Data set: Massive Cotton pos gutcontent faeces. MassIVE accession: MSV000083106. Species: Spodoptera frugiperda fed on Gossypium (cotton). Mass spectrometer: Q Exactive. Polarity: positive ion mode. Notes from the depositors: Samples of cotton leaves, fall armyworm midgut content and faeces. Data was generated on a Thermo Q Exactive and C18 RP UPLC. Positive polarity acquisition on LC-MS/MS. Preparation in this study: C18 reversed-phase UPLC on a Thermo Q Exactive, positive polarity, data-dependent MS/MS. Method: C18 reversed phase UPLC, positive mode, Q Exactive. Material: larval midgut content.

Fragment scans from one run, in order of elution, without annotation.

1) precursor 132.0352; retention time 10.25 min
  88.0048 / 100.0
  89.0025 / 61.8
  97.0101 / 17.6
  98.0077 / 16.7
  115.9643 / 14.2
  122.0193 / 13.9
  78.9995 / 12.5
  79.9973 / 10.2
  111.0208 / 9.1
  117.9598 / 6.9
  79.0186 / 6.8
  112.0185 / 5.7
  100.0144 / 5.6
  99.0038 / 5.2
  116.9723 / 4.0
  86.0970 / 2.3
  62.0356 / 1.9
  58.9073 / 1.7

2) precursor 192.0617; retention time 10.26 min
  128.0195 / 100.0
  110.0090 / 32.5
  146.0298 / 14.1
  151.0354 / 10.6
  82.0144 / 7.1
  100.0249 / 7.1
  123.9646 / 5.2
  96.9957 / 3.5
  86.9931 / 3.2
  169.0348 / 3.1
  146.9802 / 2.8
  68.9828 / 2.7
  148.9769 / 2.3
  168.9830 / 2.0
  150.0219 / 1.9
  168.9399 / 1.8
  72.0451 / 1.7
  118.9843 / 1.7
  118.0355 / 1.5
  62.0549 / 1.4
  110.9687 / 1.3

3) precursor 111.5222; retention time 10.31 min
  88.0048 / 100.0
  89.0025 / 71.2
  78.9996 / 25.5
  97.0100 / 16.5
  79.9974 / 15.7
  98.0078 / 8.0
  97.0428 / 3.8
  79.0186 / 3.4

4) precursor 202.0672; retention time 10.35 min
  128.9509 / 100.0
  158.9614 / 37.1
  146.9615 / 34.7
  149.0962 / 16.0
  130.9491 / 14.7
  119.9573 / 14.5
  176.9722 / 12.4
  114.9719 / 12.4
  155.9572 / 12.0
  191.0334 / 11.7
  115.9595 / 10.4
  88.9688 / 8.6
  160.9652 / 8.6
  84.9603 / 7.9
  169.9545 / 7.8
  169.9773 / 7.6
  178.9684 / 6.8
  55.9350 / 6.3
  107.9508 / 6.2
  128.9961 / 5.8
  148.9593 / 5.6
  133.9697 / 5.6

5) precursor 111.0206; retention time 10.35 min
  88.0048 / 100.0
  78.9996 / 31.9
  97.0101 / 9.6
  79.0185 / 5.5
  56.9655 / 3.3
  60.0451 / 2.8
  87.0045 / 1.8
  93.0517 / 1.4
  69.9943 / 1.4
  100.0143 / 1.3
  65.9799 / 1.3
  90.0087 / 1.3
  54.9674 / 1.2
  61.0075 / 1.2

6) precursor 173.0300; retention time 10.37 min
  150.0143 / 100.0
  122.0195 / 37.5
  132.0038 / 33.2
  173.0300 / 9.1
  104.0091 / 5.5
  148.9771 / 4.2
  99.0039 / 3.9
  145.0354 / 2.9
  149.9797 / 2.8
  130.9665 / 2.8
  128.9509 / 2.4
  89.9404 / 2.4
  98.9846 / 1.8
  80.9933 / 1.7
  131.9672 / 1.4
  86.0970 / 1.4
  109.1015 / 1.2
  108.9879 / 1.1

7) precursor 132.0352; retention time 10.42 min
  88.0048 / 100.0
  89.0026 / 84.6
  97.0101 / 21.2
  122.0196 / 13.5
  79.9973 / 12.2
  98.0079 / 12.1
  78.9996 / 11.4
  115.9643 / 11.4
  79.0186 / 9.4
  117.9599 / 8.7
  99.0038 / 6.1
  112.0183 / 6.1
  111.0210 / 5.7
  100.0144 / 4.8
  116.9722 / 3.2
  124.9279 / 2.1
  64.0545 / 2.1
  91.0094 / 2.0
  84.0643 / 1.8

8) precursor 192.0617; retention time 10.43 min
  128.0195 / 100.0
  110.0091 / 26.3
  146.0298 / 12.9
  151.0354 / 12.1
  100.0248 / 6.4
  123.9648 / 6.4
  82.0144 / 5.2
  96.9956 / 4.3
  169.0347 / 3.1
  68.9827 / 2.9
  86.9933 / 2.8
  118.9843 / 2.2
  105.0035 / 2.0
  168.9402 / 1.8
  146.9802 / 1.7
  166.9878 / 1.5
  151.0244 / 1.5
  109.9033 / 1.4
  113.9638 / 1.4
  150.9287 / 1.3
  148.9772 / 1.3
  168.9989 / 1.3

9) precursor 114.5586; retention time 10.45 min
  71.0298 / 100.0
  62.0245 / 28.0
  91.0012 / 9.8
  82.9950 / 8.5
  100.0249 / 6.1
  92.0003 / 6.0
  94.0457 / 4.2
  81.9964 / 4.0
  82.0144 / 3.8
  53.0193 / 3.6
  58.0770 / 2.6

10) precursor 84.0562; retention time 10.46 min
  84.0562 / 100.0
  56.0502 / 34.6
  62.9323 / 3.5

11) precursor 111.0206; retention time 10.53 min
  88.0048 / 100.0
  78.9996 / 24.8
  97.0100 / 11.7
  79.0183 / 4.0
  70.0131 / 2.5
  56.9654 / 2.4
  60.0450 / 1.6
  63.8827 / 1.6
  77.9995 / 1.3
  87.0046 / 1.3

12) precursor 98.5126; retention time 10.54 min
  81.0707 / 100.0
  57.0455 / 93.7
  56.0502 / 69.8
  94.1327 / 54.5
  56.9655 / 51.1

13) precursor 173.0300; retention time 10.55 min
  150.0143 / 100.0
  122.0195 / 38.2
  132.0037 / 34.3
  173.0302 / 8.5
  104.0091 / 7.8
  99.0037 / 4.6
  130.9665 / 3.3
  148.9769 / 3.3
  128.9510 / 2.8
  149.9793 / 2.6
  98.9845 / 2.5
  89.9403 / 2.4
  80.9933 / 1.8
  145.0353 / 1.8
  86.0970 / 1.6
  131.9702 / 1.4
  107.9509 / 1.3
  149.9408 / 1.3
  131.9299 / 1.2
  88.0142 / 1.2
  108.9880 / 1.1
  90.9410 / 1.0

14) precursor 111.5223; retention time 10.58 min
  88.0048 / 100.0
  89.0025 / 70.9
  78.9996 / 16.2
  79.9973 / 13.0
  97.0100 / 12.1
  98.0076 / 6.3
  56.9654 / 2.8
  80.0349 / 2.8
  79.0186 / 2.7
  83.0118 / 1.0
  86.0793 / 1.0

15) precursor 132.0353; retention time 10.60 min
  88.0048 / 100.0
  89.0025 / 65.2
  97.0101 / 17.5
  79.9973 / 12.4
  115.9643 / 12.0
  98.0077 / 11.1
  122.0195 / 9.6
  117.9597 / 9.1
  78.9996 / 8.6
  79.0184 / 8.3
  100.0144 / 7.9
  112.0184 / 6.4
  111.0207 / 4.8
  116.9722 / 3.3
  91.0090 / 2.8
  69.9944 / 2.4
  70.0151 / 1.8
  118.9677 / 1.7

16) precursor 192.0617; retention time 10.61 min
  128.0195 / 100.0
  110.0091 / 26.6
  151.0355 / 12.1
  146.0299 / 9.2
  82.0144 / 8.5
  100.0248 / 5.5
  123.9648 / 5.1
  118.9842 / 3.9
  68.9829 / 3.9
  96.9956 / 3.3
  169.0347 / 2.7
  148.9770 / 2.0
  86.9934 / 1.8
  151.0245 / 1.7
  168.9403 / 1.7
  118.0352 / 1.7
  146.9804 / 1.7
  150.0219 / 1.5
  109.9033 / 1.4
  105.0039 / 1.4
  141.9594 / 1.3
  161.8318 / 1.2

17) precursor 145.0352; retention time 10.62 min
  122.0195 / 100.0
  121.9664 / 86.3
  145.0352 / 10.1
  62.9297 / 8.6
  103.9562 / 7.7
  104.0092 / 5.8
  93.0373 / 2.5
  75.0268 / 2.5
  60.9873 / 2.3
  141.8444 / 2.2
  127.8638 / 2.2
  52.9780 / 2.1
  104.0449 / 2.0

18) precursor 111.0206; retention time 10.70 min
  88.0048 / 100.0
  78.9996 / 36.8
  97.0099 / 11.5
  79.0185 / 4.7
  56.9654 / 3.5
  60.0450 / 2.5
  83.9975 / 1.9
  96.0273 / 1.7

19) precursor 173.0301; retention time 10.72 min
  150.0143 / 100.0
  122.0195 / 38.0
  132.0038 / 34.4
  173.0301 / 8.3
  148.9772 / 5.5
  104.0091 / 5.1
  130.9666 / 4.5
  99.0036 / 4.3
  128.9510 / 2.9
  149.9780 / 2.7
  145.0350 / 2.5
  89.9402 / 2.5
  109.1015 / 2.4
  80.9932 / 2.0
  86.0968 / 1.8
  98.9846 / 1.7
  131.9666 / 1.6
  107.9508 / 1.5
  131.9295 / 1.5
  149.9610 / 1.2
  88.0142 / 1.0

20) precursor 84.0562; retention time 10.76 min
  84.0562 / 100.0
  56.0502 / 41.2
  73.9766 / 5.0

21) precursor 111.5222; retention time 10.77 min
  88.0048 / 100.0
  89.0025 / 52.0
  78.9996 / 16.4
  97.0100 / 10.6
  79.9973 / 9.3
  98.0077 / 7.5
  79.0184 / 2.5
  56.9654 / 2.3
  60.0451 / 1.9
  108.1487 / 1.1

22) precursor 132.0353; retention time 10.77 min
  88.0048 / 100.0
  89.0026 / 64.4
  98.0078 / 14.6
  97.0101 / 14.2
  78.9995 / 12.3
  115.9645 / 9.4
  122.0196 / 9.3
  79.9973 / 9.1
  117.9597 / 7.2
  111.0206 / 7.2
  79.0185 / 6.8
  100.0143 / 6.2
  116.9721 / 5.9
  112.0184 / 5.5
  99.0038 / 4.0
  91.0092 / 2.6
  116.9677 / 1.6
  72.0447 / 1.6
  91.0019 / 1.6
  91.0059 / 1.5

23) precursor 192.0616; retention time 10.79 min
  128.0195 / 100.0
  110.0091 / 32.7
  146.0298 / 14.0
  151.0354 / 13.0
  100.0248 / 6.9
  123.9644 / 6.7
  82.0144 / 6.3
  169.0352 / 4.5
  86.9934 / 4.2
  96.9956 / 4.1
  118.9844 / 4.0
  68.9828 / 3.1
  72.0450 / 2.8
  151.0242 / 2.3
  166.9877 / 2.1
  150.0220 / 1.9
  141.9587 / 1.6
  188.1795 / 1.6
  107.8767 / 1.5
  127.9894 / 1.4
  50.0558 / 1.4
  64.0908 / 1.4

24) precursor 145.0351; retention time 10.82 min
  122.0195 / 100.0
  121.9664 / 84.7
  62.9297 / 10.0
  103.9559 / 9.8
  145.0352 / 8.3
  104.0092 / 3.6
  75.0267 / 2.7
  80.9402 / 2.7
  143.0919 / 2.4

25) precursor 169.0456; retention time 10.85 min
  146.0299 / 100.0
  128.0195 / 71.8
  118.0353 / 24.6
  100.0248 / 22.5
  169.0460 / 15.4
  113.9640 / 14.9
  114.9565 / 12.6
  110.0091 / 12.1
  148.9771 / 11.3
  123.9696 / 9.4
  130.9663 / 9.3
  127.9723 / 8.8
  164.0405 / 8.5
  159.9695 / 7.6
  116.9723 / 7.6
  131.9747 / 7.0
  86.9646 / 6.8
  141.9519 / 6.6
  86.9562 / 6.4
  151.0350 / 6.2
  127.9675 / 6.0
  89.0009 / 6.0

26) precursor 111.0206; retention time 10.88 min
  88.0048 / 100.0
  78.9996 / 34.0
  97.0100 / 9.6
  56.9656 / 2.4
  60.0450 / 1.9

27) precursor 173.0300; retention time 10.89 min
  150.0143 / 100.0
  132.0037 / 35.5
  122.0195 / 34.0
  173.0304 / 10.1
  148.9772 / 6.0
  99.0037 / 5.8
  104.0089 / 4.4
  128.9510 / 4.3
  149.9779 / 4.2
  130.9665 / 4.1
  98.9846 / 3.0
  131.9669 / 2.9
  89.9402 / 2.8
  149.9403 / 2.5
  145.0351 / 2.2
  80.9932 / 2.2
  88.0144 / 2.1
  107.9509 / 1.8
  105.9351 / 1.5
  109.1019 / 1.2
  146.9614 / 1.2
  131.9299 / 1.2

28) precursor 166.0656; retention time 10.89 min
  102.0223 / 100.0
  142.9670 / 66.8
  84.0119 / 36.3
  120.0328 / 28.8
  125.0380 / 21.1
  143.0482 / 7.3
  120.0807 / 7.3
  124.9780 / 6.5
  115.9644 / 6.0
  82.0143 / 5.2
  53.0079 / 5.0
  57.0203 / 4.9
  121.1153 / 4.5

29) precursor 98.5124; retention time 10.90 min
  56.0501 / 100.0
  57.0456 / 92.9
  50.0003 / 70.1

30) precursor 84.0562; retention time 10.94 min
  84.0562 / 100.0
  56.0502 / 33.7
  50.8949 / 5.1
  75.0289 / 5.1
